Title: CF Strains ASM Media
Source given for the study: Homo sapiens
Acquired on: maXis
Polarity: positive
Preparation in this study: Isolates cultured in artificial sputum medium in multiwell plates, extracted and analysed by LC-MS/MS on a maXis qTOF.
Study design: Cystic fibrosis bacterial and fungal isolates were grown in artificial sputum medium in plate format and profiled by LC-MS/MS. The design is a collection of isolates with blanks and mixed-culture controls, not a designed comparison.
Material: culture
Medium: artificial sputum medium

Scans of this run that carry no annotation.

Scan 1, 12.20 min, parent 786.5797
#mass/charge	Abundance %
786.5737	100
784.5843	27
784.5489	20
696.3447	16
674.4647	18
669.5148	15
654.8902	14
642.5518	15
620.5174	21
618.4443	14
598.4784	15
574.2722	14
536.8643	13
515.3762	14
506.3120	15
503.1700	15
491.0177	14
457.2865	18
451.3125	16
451.0000	18
402.8248	14
342.7726	13
341.1551	14
330.1606	16
323.1834	16
319.2172	15
297.0912	15
290.2409	13
242.2834	16
185.0729	15
184.0716	76
173.1477	15
167.9871	14
146.0962	15
131.0711	17
115.1120	14

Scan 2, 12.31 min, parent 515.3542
#mass/charge	Abundance %
515.3556	100
513.5110	7
513.4794	6
513.4389	8
513.3308	7
512.5106	7
496.0849	8
471.3153	9
469.3166	7
439.2792	12
433.8176	6
431.1677	7
411.2721	8
398.7032	7
387.2051	9
382.8132	7
381.8065	8
378.3303	10
376.1180	9
339.8429	5
336.1299	10
330.9891	8
318.7812	8
307.0278	6
304.0847	9
285.8222	9
284.2582	8
283.3039	7
274.2795	8
259.2358	6
257.2744	7
256.2608	9
204.1693	12
109.1017	13
102.0900	10
95.0824	12

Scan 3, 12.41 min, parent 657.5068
#mass/charge	Abundance %
657.5092	100
655.5300	8
655.3723	8
641.9963	10
591.6929	9
587.5515	9
587.4840	8
586.2849	8
558.0570	9
555.4022	10
547.4435	9
505.3424	12
471.2347	8
451.0153	7
415.2659	9
391.1906	12
384.0132	8
383.1061	8
375.2677	15
375.2407	9
373.2393	22
367.2245	8
342.2999	7
334.2784	14
321.2334	10
319.2346	12
318.2122	9
317.2100	16
252.2621	8
219.0600	10
206.8572	10
175.1270	14
148.9509	10
143.0972	13
142.1642	13
139.0176	14

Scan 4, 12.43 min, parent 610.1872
#mass/charge	Abundance %
608.4168	12
562.9194	14
443.0182	12
419.9905	21
419.0303	12
418.9922	12
415.0443	23
400.9900	25
357.0696	35
356.0724	26
355.1515	17
355.0695	100
346.9742	14
344.9763	23
303.0224	11
300.0626	34
299.0619	86
287.0063	15
286.0064	21
285.0123	44
283.0485	18
281.0498	35
279.0985	13
267.0026	22
241.1294	13
240.0954	25
239.0965	42
226.9953	11
225.0462	23
221.0855	62
185.1446	12
175.0983	13
167.0563	18
149.0464	61
147.0664	27
91.9381	13

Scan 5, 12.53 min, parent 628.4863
#mass/charge	Abundance %
626.6091	12
625.3194	21
563.5106	11
562.5046	8
561.5665	8
561.5032	39
560.5004	100
559.5067	8
554.4307	10
554.0563	5
551.2244	5
548.9725	6
527.3414	7
522.0367	10
518.3570	7
506.3552	7
486.5403	6
434.0367	8
375.1891	10
364.3906	12
358.3897	12
339.2894	6
325.1130	11
323.1518	9
315.0098	10
313.2709	18
310.9550	6
282.2807	8
270.2514	8
265.1872	7
264.2744	8
263.2324	12
245.1761	8
242.2838	8
204.1066	10
157.1385	16

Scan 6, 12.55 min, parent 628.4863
#mass/charge	Abundance %
626.4839	9
626.4303	7
625.5400	9
625.3533	13
585.6091	7
582.4865	7
575.5020	7
571.5709	10
563.4957	9
562.5093	28
561.5731	10
561.5031	76
560.6445	10
560.4985	100
541.4164	10
528.3190	10
511.3418	9
500.3170	8
474.2628	6
457.8063	8
372.1076	8
371.1684	7
357.2881	11
326.7640	7
313.2837	11
312.1517	8
288.1625	8
278.2475	9
277.1411	8
261.1725	7
246.0049	8
233.1905	8
213.1854	10
207.9701	7
195.1172	9
174.1570	8

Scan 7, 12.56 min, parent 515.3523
#mass/charge	Abundance %
515.3494	100
513.5468	8
513.5017	16
513.4161	11
512.4999	8
512.3851	9
496.4738	11
489.8170	7
477.4153	6
469.3212	8
452.9704	7
451.2332	12
426.7967	14
411.3081	12
390.6901	10
375.7825	13
371.1534	8
369.3481	8
336.7970	6
319.7981	11
318.9952	10
318.7928	7
308.8066	10
290.7904	7
285.1771	14
274.2629	12
265.2683	9
253.2408	7
241.2269	11
218.9198	12
209.7801	7
208.8856	7
207.8727	6
161.0173	13
101.0702	13
90.9776	10

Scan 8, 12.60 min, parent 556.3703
#mass/charge	Abundance %
554.5704	61
554.5403	59
554.3353	80
553.8674	82
553.5587	43
553.4058	53
553.2593	45
542.4742	45
509.4804	53
468.4475	62
436.9594	57
414.3959	49
371.2395	86
317.2133	74
313.1743	70
301.2191	45
300.2952	53
298.3074	53
289.1467	54
282.2788	53
276.0976	46
224.0666	46
184.9795	38
177.1189	93
169.0075	80
158.9663	65
149.1331	39
118.1095	70
109.1001	73
101.0567	100
87.0417	64

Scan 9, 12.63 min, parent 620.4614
#mass/charge	Abundance %
618.6059	32
618.4902	20
617.5881	47
617.4794	23
616.2501	22
614.0167	19
606.5964	25
562.5129	28
561.5021	36
560.5721	27
560.4970	100
550.0512	24
540.0068	22
539.9984	20
535.0450	21
515.4198	30
473.2175	24
451.0364	26
416.9771	18
413.8736	18
409.1476	26
392.2332	18
335.1877	17
332.1412	31
312.3109	31
283.2880	21
282.2821	17
268.8035	19
265.2753	27
264.2683	47
253.1532	25
251.1299	19
224.8705	17
93.0698	23
83.0587	17
80.9520	22

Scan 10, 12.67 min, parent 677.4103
#mass/charge	Abundance %
677.4045	100
675.6707	11
675.5868	11
674.6616	16
674.4970	14
664.4469	12
636.5535	11
633.5378	15
617.4601	9
613.5002	9
593.5322	9
575.3672	12
573.3474	12
561.5226	12
560.4999	14
539.4003	12
538.4902	11
538.3888	11
537.3904	20
495.3073	11
495.2643	14
455.1199	12
421.2300	12
417.2372	9
387.2144	9
317.1389	9
311.3352	17
311.0652	9
302.0026	18
292.2977	14
279.2343	11
264.2733	16
242.2809	12
157.1218	17
134.9994	15
115.0796	17

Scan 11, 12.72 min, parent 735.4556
#mass/charge	Abundance %
733.6254	32
733.5571	40
700.5443	36
697.4803	25
696.4675	37
695.4868	45
693.5746	45
679.4289	29
677.4096	28
675.5638	36
670.6026	30
665.6288	36
618.5946	31
597.4877	51
597.4011	29
588.5767	31
552.3178	31
537.3819	69
489.5051	33
450.4232	28
441.2439	36
401.2400	50
383.3502	38
380.2429	38
367.2083	47
356.1395	45
353.2344	24
291.2145	24
275.2351	36
251.1292	31
200.1081	36
185.0735	26
177.0891	42
164.0076	100
120.9633	46
119.0983	34

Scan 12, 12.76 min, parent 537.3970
#mass/charge	Abundance %
537.3964	100
370.2144	2
299.3019	2
283.2815	3
282.2798	6
265.2732	8
264.2692	43
109.0929	2

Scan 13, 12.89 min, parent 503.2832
#mass/charge	Abundance %
503.2815	100
501.3691	14
501.3093	6
500.5174	5
475.0427	7
459.2411	5
458.2733	10
457.2797	31
445.2364	9
439.1918	10
420.7350	9
411.2681	5
399.2790	6
399.2353	10
353.2306	10
340.0848	8
312.1624	4
277.2173	4
200.0679	11
183.0615	10
180.0189	11
176.0642	10
169.0791	4

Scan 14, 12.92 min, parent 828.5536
#mass/charge	Abundance %
823.5641	8
786.4718	7
780.6182	7
773.6248	8
687.0069	8
685.6216	7
685.4655	10
685.4238	15
683.5204	8
680.4109	15
662.5474	9
619.5316	7
608.4097	7
551.3065	7
516.9738	7
483.9679	13
447.2789	8
399.3163	7
339.8845	7
321.2729	8
262.0835	11
261.1061	8
228.1076	7
171.0967	8
170.0945	10
166.0991	100
165.1507	14
165.1150	19
164.0693	11
163.1260	9
162.0893	8
161.0810	9
148.0910	11
125.0726	10
124.0869	21
87.0398	9

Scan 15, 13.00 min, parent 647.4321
#mass/charge	Abundance %
647.4294	42
632.6353	7
632.5902	9
631.6307	8
631.5957	6
630.6226	10
609.2216	6
601.6126	7
600.7435	8
599.3508	7
592.0974	6
587.5540	7
543.3890	6
542.9952	6
540.2287	9
516.4432	6
399.1837	6
398.9573	8
366.3745	7
291.3162	8
283.2789	11
282.2757	25
282.2342	8
265.2679	20
264.2661	100
262.2499	6
252.2673	6
247.2381	9
242.2748	6
222.8741	7
184.2036	8
178.9111	9
159.0960	8
149.1324	7
145.0868	10
136.0612	9

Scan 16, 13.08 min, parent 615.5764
#mass/charge	Abundance %
615.5728	100
613.6643	12
613.6234	15
612.3969	12
609.7656	18
609.3729	10
602.5370	9
601.5128	8
595.5892	8
594.3916	15
593.1806	10
579.3049	12
573.1255	12
556.9985	13
541.7399	10
464.9107	16
447.0916	10
445.0009	10
371.2336	11
348.6869	11
329.1000	9
287.1609	15
283.2633	11
220.9874	15
218.9208	12
162.9983	13
157.1012	15
150.9243	14
135.1166	9
117.0935	15
104.1103	14

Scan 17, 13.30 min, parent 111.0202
#mass/charge	Abundance %
106.9512	38
104.9501	56
103.9425	36
102.9538	85
101.9538	43
100.9578	64
99.9605	51
98.9603	100
97.9514	35
97.0113	62
88.9997	69
85.9286	43
84.9456	30
83.9364	34
71.0833	32

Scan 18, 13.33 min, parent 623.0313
#mass/charge	Abundance %
623.0349	100
620.3916	19
620.1094	27
559.0101	20
558.0452	24
540.0064	54
529.2528	25
477.9819	21
475.9985	23
457.9814	23
457.0039	24
455.9894	20
452.7431	20
435.9700	25
416.0274	19
414.9617	19
413.9742	24
402.7709	25
399.1844	26
393.9560	37
354.8096	24
353.9564	20
334.9435	20
308.2487	25
298.8873	22
289.9443	32
287.0103	25
282.8864	25
271.1876	20
264.2778	28
253.9696	25
243.9492	25
216.0632	23
184.8899	19
163.1435	20
135.0084	27

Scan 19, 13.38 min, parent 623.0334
#mass/charge	Abundance %
623.0303	100
618.5752	17
569.3687	19
558.0721	15
558.0149	40
540.0023	91
519.7466	14
477.9842	18
475.9960	30
455.9923	28
420.1566	17
415.9720	18
414.9572	25
408.8572	14
393.9695	25
370.8248	17
358.8233	14
354.9778	17
353.9785	14
351.9586	15
351.1902	17
347.9790	15
331.9675	14
299.1654	15
290.9216	15
289.9948	17
269.9416	18
248.9741	18
244.0481	15
234.8512	16
202.9669	18
183.9557	21
147.0208	16
136.9508	16
133.8950	18
125.9899	16
